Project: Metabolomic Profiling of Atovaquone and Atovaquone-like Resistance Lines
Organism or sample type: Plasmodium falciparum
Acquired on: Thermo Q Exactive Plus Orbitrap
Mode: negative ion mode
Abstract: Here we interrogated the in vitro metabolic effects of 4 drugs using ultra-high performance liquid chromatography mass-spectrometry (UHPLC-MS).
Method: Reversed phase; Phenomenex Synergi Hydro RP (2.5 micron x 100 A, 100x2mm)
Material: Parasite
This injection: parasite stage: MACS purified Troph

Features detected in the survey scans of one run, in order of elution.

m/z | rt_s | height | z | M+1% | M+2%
318.068 | 69 | 1.7e5 | - | - | -
364.039 | 69 | 1.5e5 | - | - | -
512.071 | 69 | 1.5e5 | - | - | -
141.035 | 69 | 1.3e5 | - | - | -
200.033 | 69 | 1.2e5 | - | - | -
266.062 | 70 | 4.3e5 | 1 | 9 | -
348.065 | 70 | 3.7e5 | 1 | 16 | -
250.166 | 70 | 3.1e5 | 1 | 13 | -
430.068 | 70 | 2.7e5 | - | - | -
446.042 | 70 | 1.6e5 | - | - | -
337.111 | 70 | 1.6e5 | - | - | -
528.045 | 70 | 1.4e5 | 1 | 17 | -
610.048 | 70 | 1.2e5 | - | - | -
594.074 | 70 | 1.1e5 | - | - | -
102.056 | 70 | 6.8e5 | 1 | 4 | -
173.104 | 70 | 6.5e5 | 1 | 5 | -
255.107 | 70 | 3.1e5 | 1 | 12 | -
336.186 | 70 | 2.0e5 | - | - | -
140.779 | 70 | 9.5e4 | - | - | -
116.928 | 71 | 2.6e5 | - | - | -
377.056 | 71 | 1.8e5 | - | - | -
402.037 | 71 | 1.0e5 | - | - | -
432.047 | 71 | 1.0e5 | - | - | -
565.104 | 72 | 4.0e5 | 1 | 14 | -
268.041 | 72 | 3.5e5 | - | - | -
295.052 | 72 | 3.4e5 | - | - | -
391.071 | 72 | 3.2e5 | - | - | -
175.072 | 72 | 3.1e5 | - | - | -
581.078 | 72 | 2.5e5 | - | - | -
350.045 | 72 | 2.1e5 | - | - | -
238.031 | 72 | 1.9e5 | - | - | -
320.034 | 72 | 1.7e5 | - | - | -
647.107 | 72 | 1.6e5 | - | - | -
252.046 | 72 | 1.6e5 | - | - | -
663.081 | 72 | 1.6e5 | - | - | -
334.050 | 72 | 1.5e5 | - | - | -
473.074 | 72 | 1.4e5 | - | - | -
407.045 | 72 | 1.0e5 | - | - | -
745.084 | 72 | 9.8e4 | - | - | -
309.068 | 73 | 7.1e5 | 1 | 9 | -
200.054 | 73 | 7.0e5 | - | - | -
417.072 | 73 | 5.0e5 | 1 | 15 | -
499.074 | 73 | 3.7e5 | - | - | -
321.080 | 73 | 3.2e5 | - | - | -
185.093 | 73 | 3.0e5 | - | - | -
88.048 | 73 | 1.9e5 | 1 | 12 | -
193.065 | 73 | 1.8e5 | - | - | -
243.038 | 73 | 1.5e5 | - | - | -
325.042 | 73 | 1.3e5 | - | - | -
212.054 | 73 | 1.3e5 | - | - | -
569.149 | 73 | 1.2e5 | - | - | -
368.229 | 73 | 1.2e5 | - | - | -
242.076 | 73 | 1.2e5 | - | - | -
89.024 | 73 | 1.1e5 | - | - | -
473.130 | 73 | 1.0e5 | - | - | -
282.057 | 73 | 1.0e5 | - | - | -
743.181 | 73 | 9.9e4 | - | - | -
446.119 | 73 | 9.5e4 | - | - | -
101.024 | 73 | 9.5e4 | - | - | -
258.070 | 73 | 9.3e4 | - | - | -
284.099 | 73 | 6.2e5 | - | - | -
579.175 | 73 | 4.8e5 | 1 | 21 | -
348.121 | 73 | 3.4e5 | - | - | -
334.105 | 73 | 3.1e5 | - | - | -
272.086 | 73 | 2.8e5 | - | - | -
313.113 | 73 | 2.5e5 | - | - | -
114.020 | 73 | 2.4e5 | - | - | -
487.145 | 73 | 2.1e5 | - | - | -
299.097 | 73 | 1.8e5 | - | - | -
263.075 | 73 | 1.7e5 | - | - | -
661.179 | 73 | 1.7e5 | 1 | 29 | -
254.088 | 73 | 1.4e5 | - | - | -
205.083 | 73 | 1.4e5 | - | - | -
284.135 | 73 | 1.3e5 | - | - | -
421.116 | 73 | 1.3e5 | - | - | -
595.149 | 73 | 1.2e5 | - | - | -
181.046 | 73 | 1.1e5 | - | - | -
305.079 | 73 | 1.1e5 | - | - | -
95.025 | 73 | 9.7e4 | - | - | -
256.091 | 73 | 9.3e4 | - | - | -
513.145 | 74 | 5.8e5 | 1 | 16 | 14
298.114 | 74 | 5.2e5 | - | - | -
378.132 | 74 | 4.3e5 | - | - | -
256.104 | 74 | 3.8e5 | - | - | -
127.051 | 74 | 3.7e5 | - | - | -
268.104 | 74 | 3.2e5 | - | - | -
757.253 | 74 | 3.1e5 | 1 | 26 | -
311.110 | 74 | 2.9e5 | - | - | -
312.130 | 74 | 2.3e5 | - | - | -
665.223 | 74 | 2.2e5 | - | - | -
128.035 | 74 | 2.2e5 | - | - | -
214.049 | 74 | 1.4e5 | - | - | -
146.059 | 74 | 1.3e5 | - | - | -
228.099 | 74 | 1.1e5 | - | - | -
773.226 | 74 | 1.0e5 | - | - | -
215.104 | 74 | 3.9e5 | 1 | 14 | -
367.172 | 74 | 2.3e5 | - | - | -
357.151 | 74 | 1.1e5 | - | - | -
494.194 | 74 | 1.0e5 | - | - | -
392.161 | 74 | 1.0e5 | - | - | -
